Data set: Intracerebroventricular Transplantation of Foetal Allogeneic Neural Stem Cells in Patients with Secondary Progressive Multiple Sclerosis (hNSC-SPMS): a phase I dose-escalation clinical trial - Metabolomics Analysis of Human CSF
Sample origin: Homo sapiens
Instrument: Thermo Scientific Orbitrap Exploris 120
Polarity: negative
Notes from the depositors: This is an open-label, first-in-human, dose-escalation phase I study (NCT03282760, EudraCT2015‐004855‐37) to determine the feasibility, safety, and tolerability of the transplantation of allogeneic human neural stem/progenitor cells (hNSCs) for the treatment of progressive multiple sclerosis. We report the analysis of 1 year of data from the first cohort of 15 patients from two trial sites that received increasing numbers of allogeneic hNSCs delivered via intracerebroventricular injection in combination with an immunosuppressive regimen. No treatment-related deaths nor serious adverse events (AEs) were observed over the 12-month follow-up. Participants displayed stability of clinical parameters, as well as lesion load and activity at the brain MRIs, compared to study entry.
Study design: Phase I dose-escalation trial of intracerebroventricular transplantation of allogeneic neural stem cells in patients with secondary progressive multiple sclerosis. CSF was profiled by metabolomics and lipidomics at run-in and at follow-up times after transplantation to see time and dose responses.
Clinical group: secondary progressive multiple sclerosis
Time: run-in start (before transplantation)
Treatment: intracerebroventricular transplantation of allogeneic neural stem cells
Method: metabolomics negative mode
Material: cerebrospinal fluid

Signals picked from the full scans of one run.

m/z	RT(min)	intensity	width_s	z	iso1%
428.9770	0.74	3.7e5	6	-	-
926.9668	0.74	3.5e5	4	-	-
320.9712	0.74	3.2e5	4	-	-
700.9372	0.74	3.1e5	4	-	-
647.9719	0.74	2.6e5	5	-	-
100.0097	0.74	2.5e5	5	-	-
585.9457	0.74	2.5e5	5	-	-
615.9917	0.74	2.4e5	5	-	-
573.4602	0.74	2.4e5	2	-	-
649.9891	0.74	2.4e5	2	-	-
741.9377	0.74	2.2e5	2	-	-
672.9709	0.74	2.0e5	6	-	-
594.9900	0.74	2.0e5	2	-	-
414.9613	0.74	1.6e5	6	-	-
465.9625	0.74	1.6e5	5	-	-
640.9636	0.74	6.4e5	2	-	-
152.9782	0.74	5.3e5	7	-	-
613.9601	0.74	4.7e5	5	-	-
606.9526	0.74	3.9e5	3	-	-
618.9341	0.74	3.4e5	5	1	48
767.9338	0.74	3.1e5	4	-	-
667.9484	0.74	3.0e5	4	-	-
720.9317	0.74	2.9e5	1	-	-
496.0095	0.74	2.8e5	6	-	-
659.9530	0.74	2.6e5	4	-	-
922.8961	0.74	2.2e5	4	-	-
278.9864	0.74	1.9e5	5	-	-
452.9956	0.74	1.8e5	5	-	-
175.0248	0.74	1.2e5	2	-	-
748.9453	0.74	7.9e5	5	-	-
303.0050	0.74	5.7e5	4	-	-
734.9300	0.74	4.9e5	4	-	-
661.9699	0.74	4.7e5	3	1	29
714.9525	0.74	4.6e5	2	1	48
625.9407	0.74	4.6e5	5	-	-
788.9382	0.74	4.4e5	5	-	-
414.0065	0.74	4.1e5	6	-	-
707.9436	0.74	3.5e5	4	-	-
750.9608	0.74	3.0e5	4	-	-
368.9403	0.74	2.5e5	6	-	-
787.9292	0.74	2.5e5	3	-	-
668.9772	0.74	2.5e5	4	-	-
510.9800	0.74	2.4e5	6	-	-
755.9527	0.74	2.1e5	4	-	-
614.9278	0.74	1.6e5	5	-	-
633.4503	0.74	1.5e5	2	-	-
761.9304	0.74	1.5e5	2	-	-
429.0233	0.74	1.4e5	2	-	-
398.9873	0.75	1.5e6	6	1	12
614.9858	0.75	1.2e6	5	-	-
382.9560	0.75	1.0e6	6	-	-
762.9609	0.75	7.0e5	5	-	-
572.9585	0.75	5.5e5	4	-	-
579.9666	0.75	5.4e5	5	-	-
668.9580	0.75	4.7e5	5	1	45
802.9532	0.75	4.7e5	4	1	33
633.9559	0.75	4.5e5	4	-	-
652.9447	0.75	4.5e5	4	-	-
854.9095	0.75	4.5e5	5	-	-
551.9535	0.75	4.3e5	5	-	-
370.9925	0.75	4.3e5	4	-	-
868.9249	0.75	4.3e5	4	-	-
592.9548	0.75	4.0e5	5	-	-
681.9639	0.75	3.9e5	4	-	-
826.9151	0.75	3.6e5	4	-	-
884.9566	0.75	3.5e5	5	-	-
719.9248	0.75	3.5e5	4	-	-
508.9646	0.75	3.4e5	6	-	-
727.9403	0.75	3.3e5	2	-	-
936.9129	0.75	3.3e5	4	-	-
726.9321	0.75	3.0e5	4	-	-
820.9169	0.75	2.5e5	4	1	51
587.9815	0.75	2.5e5	2	-	-
329.9878	0.75	2.5e5	5	-	-
616.9441	0.75	2.4e5	6	-	-
952.9435	0.75	2.3e5	4	-	-
547.9657	0.75	2.2e5	6	-	-
600.4644	0.75	2.0e5	2	-	-
467.0111	0.75	2.0e5	4	-	-
546.9804	0.75	1.6e5	2	-	-
694.9243	0.75	1.6e5	3	-	-
600.9707	0.75	1.2e6	5	-	-
598.9548	0.75	1.0e6	5	-	-
696.9891	0.75	6.9e5	5	-	-
586.9551	0.75	6.2e5	6	1	31
538.9645	0.75	5.1e5	5	-	-
720.9502	0.75	5.0e5	5	1	37
576.9520	0.75	3.9e5	6	-	-
411.9908	0.75	3.7e5	6	-	-
698.9189	0.75	2.7e5	4	-	-
774.9216	0.75	2.7e5	4	-	-
731.9046	0.75	2.5e5	4	1	65
856.9242	0.75	2.4e5	5	-	-
908.9178	0.75	2.1e5	4	-	-
691.9099	0.75	2.0e5	4	-	-
630.9596	0.75	2.0e5	6	-	-
692.9190	0.75	2.0e5	5	-	-
764.9185	0.75	1.9e5	4	-	-
592.4489	0.75	1.9e5	4	-	-
315.9721	0.75	1.5e5	5	-	-
648.4736	0.75	1.5e5	2	-	-
689.9524	0.75	1.4e5	4	-	-
347.0200	0.75	1.2e5	2	-	-
611.9431	0.76	5.7e5	4	-	-
91.0221	0.76	5.1e5	5	-	-
705.9264	0.76	4.4e5	4	-	-
673.9502	0.76	4.2e5	5	-	-
637.9214	0.76	4.1e5	4	1	62
878.8707	0.76	3.6e5	3	-	-
686.9385	0.76	3.3e5	4	-	-
700.9540	0.76	2.5e5	4	-	-
692.9388	0.76	2.4e5	3	-	-
524.9956	0.76	2.1e5	5	-	-
696.9310	0.76	1.6e5	3	-	-
873.8974	0.76	1.5e5	2	-	-
171.1027	0.76	1.4e5	1	-	-
619.4344	0.76	1.3e5	2	-	-
680.9580	0.76	1.1e6	5	-	-
75.0088	0.76	5.5e5	5	-	-
786.9220	0.76	5.3e5	4	-	-
652.9264	0.76	5.1e5	5	-	-
706.9348	0.76	4.6e5	5	-	-
586.9738	0.76	4.3e5	4	-	-
644.9280	0.76	4.2e5	4	-	-
645.9366	0.76	3.9e5	4	-	-
497.9633	0.76	3.5e5	4	-	-
129.0056	0.76	3.3e5	8	-	-
517.9589	0.76	3.1e5	4	-	-
616.9160	0.76	2.5e5	4	-	-
734.9480	0.76	2.1e5	4	-	-
569.9339	0.76	2.0e5	3	-	-
779.9140	0.76	1.9e5	4	-	-
649.9024	0.76	1.8e5	4	-	-
522.9320	0.76	1.4e5	2	-	-
464.9591	0.77	1.1e6	6	-	-
622.9159	0.77	4.8e5	4	-	-
678.9227	0.77	4.0e5	4	-	-
543.9377	0.77	3.7e5	4	-	-
494.9489	0.77	3.4e5	6	-	-
565.9514	0.77	2.9e5	4	-	-
562.9249	0.77	2.2e5	4	-	-
773.9117	0.77	2.0e5	4	-	-
490.9553	0.77	1.9e5	3	-	-
682.9163	0.77	1.7e5	4	-	-
674.4515	0.77	1.7e5	3	-	-
524.9492	0.77	1.6e5	3	-	-
638.9112	0.77	1.5e5	5	-	-
638.9472	0.77	6.2e5	5	1	58
604.9355	0.77	4.6e5	4	-	-
142.9962	0.77	3.5e5	5	-	-
346.9738	0.77	2.9e5	6	-	-
739.9205	0.77	2.8e5	3	-	-
812.8991	0.77	2.5e5	4	1	76
651.9371	0.77	2.5e5	4	-	-
536.9317	0.77	2.4e5	5	-	-
760.9255	0.77	2.3e5	5	-	-
227.1013	0.77	2.2e5	5	-	-
950.9281	0.77	2.1e5	5	-	-
536.9477	0.77	2.1e5	3	-	-
669.8980	0.77	1.5e5	3	-	-
778.9346	0.77	1.4e5	2	-	-
581.9136	0.77	1.4e5	2	-	-
566.9479	0.77	1.3e5	2	-	-
436.9642	0.78	1.1e6	5	-	-
584.9392	0.78	1.0e6	5	-	-
516.9517	0.78	8.0e5	5	-	-
591.9471	0.78	5.5e5	4	-	-
599.9622	0.78	5.2e5	4	-	-
575.9970	0.78	3.9e5	5	-	-
565.9687	0.78	3.6e5	4	-	-
606.9704	0.78	2.9e5	4	-	-
697.9113	0.78	2.8e5	2	-	-
288.9894	0.78	2.8e5	5	-	-
548.9566	0.78	2.7e5	5	-	-
509.9437	0.78	2.7e5	3	-	-
596.9197	0.78	2.7e5	4	-	-
744.9116	0.78	2.7e5	4	1	63
892.8862	0.78	2.4e5	2	-	-
580.4679	0.78	2.3e5	5	-	-
610.9162	0.78	2.2e5	4	-	-
572.9394	0.78	2.1e5	6	-	-
630.9315	0.78	2.1e5	2	-	-
671.9153	0.78	2.0e5	2	-	-
589.9300	0.78	2.0e5	2	-	-
717.9074	0.78	2.0e5	4	-	-
575.9145	0.78	1.8e5	2	-	-
674.9288	0.78	1.6e5	2	-	-
612.9216	0.78	1.5e5	3	-	-
250.0003	0.78	1.5e5	5	-	-
802.8953	0.78	1.3e5	2	-	-
736.9243	0.78	1.3e5	3	-	-
518.9674	0.78	1.5e6	5	1	13
772.9064	0.78	5.9e5	4	-	-
558.9608	0.78	5.8e5	5	-	-
632.9489	0.78	5.5e5	5	-	-
685.9307	0.78	5.0e5	3	-	-
704.9192	0.78	4.9e5	4	-	-
556.9442	0.78	4.9e5	5	1	55
550.9458	0.78	4.3e5	4	-	-
493.9939	0.78	3.9e5	5	-	-
